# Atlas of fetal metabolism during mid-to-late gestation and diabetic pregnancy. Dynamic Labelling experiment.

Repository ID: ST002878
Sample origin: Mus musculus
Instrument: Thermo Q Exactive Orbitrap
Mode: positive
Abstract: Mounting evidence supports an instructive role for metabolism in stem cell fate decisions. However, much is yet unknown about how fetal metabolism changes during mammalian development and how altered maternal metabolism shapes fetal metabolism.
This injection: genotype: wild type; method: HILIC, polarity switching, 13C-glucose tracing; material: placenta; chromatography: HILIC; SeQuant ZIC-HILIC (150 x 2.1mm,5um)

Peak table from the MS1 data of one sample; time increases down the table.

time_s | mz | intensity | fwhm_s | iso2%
343 | 457.1895 | 4.2e4 | 29 | -
343 | 205.1006 | 2.7e4 | 16 | -
343 | 113.1093 | 1.8e4 | 46 | -
343 | 369.0222 | 1.4e4 | 56 | -
343 | 166.9747 | 1.2e4 | 36 | -
343 | 371.0224 | 9.7e3 | 52 | -
343 | 227.1021 | 9.1e3 | 36 | -
343 | 101.0600 | 8.2e3 | 43 | -
343 | 162.9975 | 7.7e3 | 26 | -
343 | 182.1174 | 6.4e3 | 33 | -
347 | 246.0944 | 8.1e4 | 20 | -
347 | 116.0649 | 7.1e4 | 17 | -
347 | 206.1020 | 6.9e4 | 23 | -
347 | 188.0915 | 2.6e4 | 20 | -
347 | 215.1386 | 2.4e4 | 17 | -
347 | 246.1080 | 1.7e4 | 17 | -
347 | 201.0868 | 1.2e4 | 26 | -
347 | 400.1133 | 1.1e4 | 13 | -
347 | 304.8987 | 9.6e3 | 43 | -
347 | 195.0738 | 7.5e3 | 23 | -
347 | 89.0795 | 5.9e3 | 36 | -
350 | 218.1132 | 5.5e4 | 20 | -
350 | 160.0342 | 5.4e4 | 17 | -
350 | 240.0949 | 2.7e4 | 13 | -
350 | 156.1017 | 2.6e4 | 23 | -
350 | 378.1317 | 2.6e4 | 26 | -
350 | 106.0865 | 2.0e4 | 56 | -
350 | 114.1190 | 1.6e4 | 56 | -
350 | 98.0604 | 1.5e4 | 23 | -
350 | 200.1027 | 1.3e4 | 20 | -
350 | 128.1070 | 1.1e4 | 56 | -
350 | 168.0765 | 1.0e4 | 52 | -
350 | 198.1123 | 1.0e4 | 52 | -
350 | 254.1068 | 9.7e3 | 23 | -
350 | 131.1622 | 9.1e3 | 26 | -
350 | 198.0427 | 8.1e3 | 20 | -
354 | 95.0607 | 1.3e5 | 69 | 6
354 | 322.0539 | 1.3e5 | 20 | -
354 | 327.1574 | 1.2e5 | 20 | -
354 | 176.0915 | 8.0e4 | 16 | -
354 | 589.1711 | 5.2e4 | 13 | -
354 | 175.0573 | 3.7e4 | 16 | -
354 | 126.1025 | 2.6e4 | 16 | -
354 | 135.0299 | 2.6e4 | 36 | -
354 | 517.1669 | 2.4e4 | 13 | -
354 | 256.0479 | 2.3e4 | 13 | -
354 | 498.2790 | 2.3e4 | 13 | -
354 | 157.0969 | 2.1e4 | 56 | -
354 | 245.1238 | 2.0e4 | 20 | -
354 | 435.2071 | 1.9e4 | 23 | -
354 | 328.0617 | 1.5e4 | 17 | -
354 | 292.0346 | 1.3e4 | 26 | -
354 | 111.1171 | 1.3e4 | 56 | -
357 | 152.0703 | 7.8e4 | 13 | -
357 | 90.0917 | 7.6e4 | 65 | -
357 | 126.0912 | 4.5e4 | 20 | -
357 | 316.0950 | 3.4e4 | 16 | -
357 | 91.0546 | 3.1e4 | 62 | -
357 | 210.0429 | 2.6e4 | 20 | -
357 | 177.0867 | 2.1e4 | 29 | -
357 | 198.0885 | 2.1e4 | 13 | -
357 | 228.0530 | 2.0e4 | 16 | -
357 | 219.0970 | 1.3e4 | 13 | -
357 | 96.0892 | 1.3e4 | 56 | -
357 | 80.0211 | 1.3e4 | 26 | -
357 | 125.0961 | 1.2e4 | 56 | -
357 | 195.1224 | 1.1e4 | 52 | -
357 | 89.0601 | 1.1e4 | 52 | -
357 | 153.0908 | 8.7e3 | 49 | -
360 | 174.1485 | 1.1e5 | 13 | -
360 | 231.1697 | 9.7e4 | 13 | -
360 | 128.0705 | 3.8e4 | 13 | -
360 | 199.0712 | 2.6e4 | 13 | -
360 | 113.1187 | 1.2e4 | 56 | -
360 | 247.1281 | 1.0e4 | 32 | -
360 | 119.0858 | 9.2e3 | 39 | -
363 | 134.0810 | 1.0e5 | 13 | -
363 | 786.1625 | 1.0e5 | 13 | -
363 | 172.1329 | 9.9e4 | 66 | -
363 | 226.0445 | 9.4e4 | 13 | -
363 | 229.1179 | 8.8e4 | 16 | -
363 | 261.1438 | 5.0e4 | 16 | -
363 | 248.1234 | 3.7e4 | 10 | -
363 | 156.0766 | 3.0e4 | 13 | -
367 | 144.0654 | 9.8e4 | 10 | -
367 | 365.2061 | 5.4e4 | 65 | -
373 | 112.1149 | 1.1e5 | 18 | -
376 | 85.0261 | 1.1e5 | 15 | -
376 | 85.0280 | 7.9e4 | 24 | -
376 | 112.1094 | 7.8e4 | 25 | -
379 | 95.0859 | 1.0e5 | 73 | -
379 | 260.0732 | 9.6e4 | 21 | -
379 | 155.1064 | 8.8e4 | 76 | -
384 | 147.0225 | 1.3e5 | 9 | -
387 | 204.1228 | 1.3e5 | 36 | -
387 | 156.1021 | 7.4e4 | 9 | -
387 | 365.2060 | 6.1e4 | 39 | -
387 | 136.0214 | 4.9e4 | 42 | -
390 | 246.1080 | 6.4e4 | 9 | -
390 | 109.1014 | 6.3e4 | 42 | -
